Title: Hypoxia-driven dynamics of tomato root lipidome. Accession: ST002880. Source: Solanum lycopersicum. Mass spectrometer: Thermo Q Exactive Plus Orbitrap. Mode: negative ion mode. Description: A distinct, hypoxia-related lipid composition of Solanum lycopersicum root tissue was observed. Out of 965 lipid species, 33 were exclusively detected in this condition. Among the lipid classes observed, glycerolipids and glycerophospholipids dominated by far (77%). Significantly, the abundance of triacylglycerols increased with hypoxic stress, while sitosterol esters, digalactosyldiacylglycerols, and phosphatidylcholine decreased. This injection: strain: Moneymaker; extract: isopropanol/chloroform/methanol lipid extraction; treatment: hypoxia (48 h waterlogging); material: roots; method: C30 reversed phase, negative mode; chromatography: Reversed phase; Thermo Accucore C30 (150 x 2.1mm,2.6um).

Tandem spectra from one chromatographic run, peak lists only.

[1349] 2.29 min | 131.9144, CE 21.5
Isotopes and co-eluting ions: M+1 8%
Mz 99.924 Int 9
Mz 100.932 Int 6
Mz 115.919 Int 100

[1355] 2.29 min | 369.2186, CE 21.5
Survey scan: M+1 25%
Mz 89.079 Int 59
Mz 115.131 Int 74
Mz 162.873 Int 63
Mz 233.166 Int 100
Mz 295.182 Int 92

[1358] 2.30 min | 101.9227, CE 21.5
Mz 99.924 Int 100
Mz 101.923 Int 37

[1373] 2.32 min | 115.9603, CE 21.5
Mz 70.516 Int 16
Mz 99.924 Int 100

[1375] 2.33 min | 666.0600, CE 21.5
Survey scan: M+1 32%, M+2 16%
Mz 74.005 Int 2
Mz 74.009 Int 6
Mz 340.920 Int 3
Mz 384.267 Int 2
Mz 666.060 Int 100

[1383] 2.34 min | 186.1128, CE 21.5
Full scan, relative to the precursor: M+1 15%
Mz 52.021 Int 3
Mz 80.885 Int 3
Mz 99.924 Int 5
Mz 106.131 Int 3
Mz 125.096 Int 63
Mz 127.888 Int 3
Mz 139.888 Int 8
Mz 141.904 Int 4
Mz 142.094 Int 3
Mz 142.122 Int 3
Mz 142.897 Int 4
Mz 158.891 Int 7
Mz 169.086 Int 5
Mz 186.113 Int 100

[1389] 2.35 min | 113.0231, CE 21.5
Mz 68.994 Int 100

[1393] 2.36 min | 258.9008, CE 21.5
Mz 99.924 Int 5
Mz 200.858 Int 100

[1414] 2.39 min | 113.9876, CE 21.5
Mz 55.003 Int 7
Mz 68.994 Int 100
Mz 69.998 Int 84
Mz 97.930 Int 66
Mz 113.988 Int 17

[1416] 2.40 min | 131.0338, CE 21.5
Mz 85.064 Int 12
Mz 87.044 Int 31
Mz 98.938 Int 8
Mz 99.924 Int 33
Mz 113.023 Int 6
Mz 113.925 Int 100
Mz 131.034 Int 19

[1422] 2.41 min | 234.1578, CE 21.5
Mz 199.850 Int 4
Mz 214.805 Int 4
Mz 234.158 Int 100

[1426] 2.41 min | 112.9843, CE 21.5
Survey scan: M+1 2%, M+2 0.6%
Mz 68.994 Int 100
Mz 112.984 Int 11

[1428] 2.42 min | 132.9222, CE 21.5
Mz 100.932 Int 10
Mz 115.919 Int 100
Mz 116.920 Int 5
Mz 132.922 Int 19

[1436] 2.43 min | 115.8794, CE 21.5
Mz 99.924 Int 100
Mz 115.879 Int 6

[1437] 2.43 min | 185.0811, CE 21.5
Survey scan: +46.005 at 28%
Mz 55.967 Int 7
Mz 99.924 Int 9
Mz 123.080 Int 19
Mz 125.096 Int 32
Mz 127.888 Int 15
Mz 138.890 Int 21
Mz 139.889 Int 12
Mz 140.866 Int 12
Mz 140.898 Int 24
Mz 141.091 Int 100
Mz 156.894 Int 50
Mz 185.081 Int 86

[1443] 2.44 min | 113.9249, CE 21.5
Mz 68.994 Int 14
Mz 69.998 Int 13
Mz 97.930 Int 9
Mz 113.925 Int 100

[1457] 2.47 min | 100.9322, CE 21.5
Mz 83.929 Int 1
Mz 100.932 Int 100

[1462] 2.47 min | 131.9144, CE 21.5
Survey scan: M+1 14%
Mz 99.924 Int 9
Mz 100.932 Int 6
Mz 115.919 Int 100

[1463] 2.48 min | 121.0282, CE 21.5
Mz 90.112 Int 1
Mz 94.029 Int 2
Mz 121.028 Int 100

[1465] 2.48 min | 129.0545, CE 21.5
Mz 84.937 Int 32
Mz 84.984 Int 54
Mz 85.028 Int 77
Mz 99.924 Int 100
Mz 129.054 Int 68

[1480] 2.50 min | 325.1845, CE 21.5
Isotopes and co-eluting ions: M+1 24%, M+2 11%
Mz 69.946 Int 17
Mz 69.950 Int 8
Mz 73.099 Int 2
Mz 125.164 Int 3
Mz 131.875 Int 3
Mz 175.865 Int 9
Mz 184.207 Int 2
Mz 325.184 Int 100

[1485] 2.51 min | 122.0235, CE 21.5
Mz 51.080 Int 9
Mz 63.901 Int 8
Mz 94.028 Int 29
Mz 122.023 Int 100

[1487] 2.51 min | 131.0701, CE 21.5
Mz 58.961 Int 4
Mz 59.012 Int 5
Mz 70.066 Int 4
Mz 85.064 Int 12
Mz 87.044 Int 29
Mz 99.924 Int 49
Mz 113.925 Int 100
Mz 131.070 Int 14

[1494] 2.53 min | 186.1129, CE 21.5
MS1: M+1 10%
Mz 71.046 Int 3
Mz 82.036 Int 3
Mz 96.859 Int 4
Mz 125.096 Int 63
Mz 127.889 Int 5
Mz 141.904 Int 9
Mz 142.897 Int 3
Mz 158.892 Int 7
Mz 169.086 Int 3
Mz 186.113 Int 100

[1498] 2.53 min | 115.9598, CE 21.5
Mz 69.793 Int 14
Mz 69.798 Int 14
Mz 99.924 Int 100

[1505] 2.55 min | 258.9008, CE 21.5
Mz 99.924 Int 4
Mz 200.858 Int 100

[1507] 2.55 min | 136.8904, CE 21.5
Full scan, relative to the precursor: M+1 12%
Mz 70.053 Int 12
Mz 93.033 Int 6
Mz 136.891 Int 100

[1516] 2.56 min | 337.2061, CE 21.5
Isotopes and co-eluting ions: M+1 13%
Mz 70.920 Int 11
Mz 152.069 Int 2
Mz 235.088 Int 2
Mz 242.908 Int 2
Mz 246.824 Int 6
Mz 284.146 Int 2
Mz 337.206 Int 100

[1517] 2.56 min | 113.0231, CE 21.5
Mz 68.994 Int 100

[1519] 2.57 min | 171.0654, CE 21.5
Mz 59.012 Int 9
Mz 90.898 Int 9
Mz 98.938 Int 10
Mz 113.925 Int 22
Mz 114.933 Int 14
Mz 127.075 Int 100
Mz 127.112 Int 21
Mz 134.894 Int 19
Mz 136.891 Int 21
Mz 171.066 Int 30

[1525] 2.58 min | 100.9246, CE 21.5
Mz 70.900 Int 5
Mz 83.929 Int 1
Mz 100.925 Int 100

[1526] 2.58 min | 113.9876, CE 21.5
Mz 68.994 Int 95
Mz 69.998 Int 100
Mz 97.930 Int 78
Mz 113.988 Int 18

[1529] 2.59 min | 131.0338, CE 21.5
Mz 82.002 Int 4
Mz 85.064 Int 11
Mz 87.044 Int 30
Mz 99.924 Int 44
Mz 113.022 Int 5
Mz 113.925 Int 100
Mz 115.850 Int 4
Mz 131.034 Int 10

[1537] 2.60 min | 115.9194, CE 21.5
Mz 70.917 Int 1
Mz 70.922 Int 1
Mz 99.924 Int 10
Mz 115.919 Int 100

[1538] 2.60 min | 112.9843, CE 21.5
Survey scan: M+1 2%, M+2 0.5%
Mz 68.994 Int 100
Mz 112.984 Int 10

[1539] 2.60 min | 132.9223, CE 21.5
Mz 71.041 Int 2
Mz 100.932 Int 9
Mz 115.919 Int 100
Mz 116.920 Int 4
Mz 132.922 Int 19

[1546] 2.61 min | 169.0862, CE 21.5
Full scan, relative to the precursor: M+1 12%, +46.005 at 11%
Mz 69.934 Int 38
Mz 71.049 Int 9
Mz 83.049 Int 4
Mz 97.064 Int 4
Mz 125.060 Int 6
Mz 125.096 Int 100
Mz 134.894 Int 13
Mz 153.171 Int 3
Mz 163.960 Int 4
Mz 169.086 Int 35

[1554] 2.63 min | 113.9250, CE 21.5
Mz 66.968 Int 1
Mz 68.994 Int 15
Mz 69.998 Int 15
Mz 97.930 Int 12
Mz 113.925 Int 100

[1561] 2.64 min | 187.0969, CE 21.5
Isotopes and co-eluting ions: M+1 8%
Mz 97.930 Int 2
Mz 98.938 Int 3
Mz 99.924 Int 3
Mz 113.925 Int 9
Mz 115.920 Int 4
Mz 125.096 Int 47
Mz 126.099 Int 3
Mz 142.897 Int 3
Mz 142.927 Int 3
Mz 143.898 Int 5
Mz 158.892 Int 6
Mz 159.893 Int 7
Mz 169.086 Int 2
Mz 187.097 Int 100

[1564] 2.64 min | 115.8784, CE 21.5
Mz 70.530 Int 17
Mz 99.924 Int 100
Mz 115.879 Int 5

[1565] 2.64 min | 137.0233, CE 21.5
Mz 74.076 Int 9
Mz 93.033 Int 71
Mz 108.020 Int 11
Mz 137.023 Int 100

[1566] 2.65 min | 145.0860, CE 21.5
Mz 69.017 Int 5
Mz 99.924 Int 7
Mz 100.932 Int 36
Mz 101.932 Int 4
Mz 115.919 Int 100
Mz 116.920 Int 10
Mz 116.927 Int 4

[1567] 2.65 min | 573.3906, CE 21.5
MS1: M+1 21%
Mz 57.042 Int 6
Mz 108.848 Int 3
Mz 243.869 Int 3
Mz 263.287 Int 3
Mz 288.292 Int 78
Mz 389.024 Int 4
Mz 513.369 Int 100
Mz 515.160 Int 4
Mz 517.930 Int 3

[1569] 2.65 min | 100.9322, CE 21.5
Mz 99.924 Int 34
Mz 100.898 Int 1
Mz 100.925 Int 35
Mz 100.932 Int 100

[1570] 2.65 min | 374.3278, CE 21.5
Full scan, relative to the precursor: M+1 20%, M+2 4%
Mz 70.805 Int 42
Mz 70.809 Int 100
Mz 169.405 Int 23
Mz 191.308 Int 23
Mz 212.081 Int 23
Mz 250.733 Int 25
Mz 328.954 Int 35

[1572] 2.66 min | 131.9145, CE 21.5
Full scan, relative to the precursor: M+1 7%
Mz 99.924 Int 11
Mz 100.932 Int 6
Mz 115.919 Int 100

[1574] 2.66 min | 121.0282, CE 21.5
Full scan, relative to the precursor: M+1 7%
Mz 94.029 Int 2
Mz 100.924 Int 2
Mz 121.028 Int 100

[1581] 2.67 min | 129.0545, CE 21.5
Mz 65.025 Int 17
Mz 84.984 Int 59
Mz 85.028 Int 42
Mz 91.026 Int 24
Mz 99.925 Int 100
Mz 129.054 Int 47

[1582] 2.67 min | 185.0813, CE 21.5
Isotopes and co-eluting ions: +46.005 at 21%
Mz 98.129 Int 7
Mz 99.924 Int 12
Mz 125.096 Int 22
Mz 127.889 Int 11
Mz 134.915 Int 9
Mz 138.889 Int 16
Mz 140.899 Int 30
Mz 141.091 Int 100
Mz 156.893 Int 44
Mz 185.081 Int 68

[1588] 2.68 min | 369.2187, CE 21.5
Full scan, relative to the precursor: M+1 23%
Mz 78.958 Int 76
Mz 106.989 Int 42
Mz 233.166 Int 73
Mz 266.150 Int 53
Mz 270.924 Int 54
Mz 295.181 Int 100
Mz 369.216 Int 77

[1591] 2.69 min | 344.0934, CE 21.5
Mz 91.930 Int 12
Mz 92.927 Int 12
Mz 99.924 Int 50
Mz 100.932 Int 13
Mz 115.919 Int 30
Mz 144.922 Int 37
Mz 148.917 Int 26
Mz 149.936 Int 61
Mz 183.851 Int 11
Mz 184.228 Int 11
Mz 193.927 Int 48
Mz 209.867 Int 29
Mz 218.138 Int 10
Mz 299.095 Int 100

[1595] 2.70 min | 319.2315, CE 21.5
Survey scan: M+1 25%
Mz 69.948 Int 31
Mz 83.107 Int 3
Mz 108.103 Int 3
Mz 243.837 Int 4
Mz 274.789 Int 3
Mz 275.787 Int 4
Mz 319.231 Int 100

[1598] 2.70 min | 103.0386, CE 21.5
Mz 57.033 Int 30
Mz 70.011 Int 30
Mz 70.015 Int 54
Mz 99.924 Int 20
Mz 100.925 Int 100
Mz 103.039 Int 45

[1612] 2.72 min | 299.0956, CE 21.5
Mz 90.922 Int 5
Mz 115.919 Int 4
Mz 116.927 Int 14
Mz 175.099 Int 3
Mz 208.869 Int 3
Mz 249.796 Int 3
Mz 277.188 Int 3
Mz 299.096 Int 100

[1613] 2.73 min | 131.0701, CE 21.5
Mz 58.042 Int 5
Mz 85.064 Int 14
Mz 87.044 Int 24
Mz 90.899 Int 5
Mz 99.924 Int 65
Mz 106.884 Int 5
Mz 113.925 Int 100
Mz 131.070 Int 25

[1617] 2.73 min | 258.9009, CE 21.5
Mz 99.924 Int 5
Mz 200.858 Int 100

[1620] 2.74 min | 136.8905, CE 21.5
Mz 70.052 Int 19
Mz 93.033 Int 9
Mz 136.891 Int 100

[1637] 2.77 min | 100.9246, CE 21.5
Mz 70.898 Int 2
Mz 70.902 Int 3
Mz 100.925 Int 100

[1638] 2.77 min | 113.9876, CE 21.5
Mz 63.929 Int 5
Mz 68.994 Int 92
Mz 69.998 Int 100
Mz 88.123 Int 5
Mz 91.930 Int 5
Mz 95.939 Int 5
Mz 97.930 Int 84
Mz 109.962 Int 6
Mz 113.988 Int 18

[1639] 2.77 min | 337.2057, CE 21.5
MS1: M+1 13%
Mz 75.007 Int 1
Mz 114.022 Int 1
Mz 129.081 Int 1
Mz 246.823 Int 4
Mz 330.194 Int 1
Mz 337.206 Int 100
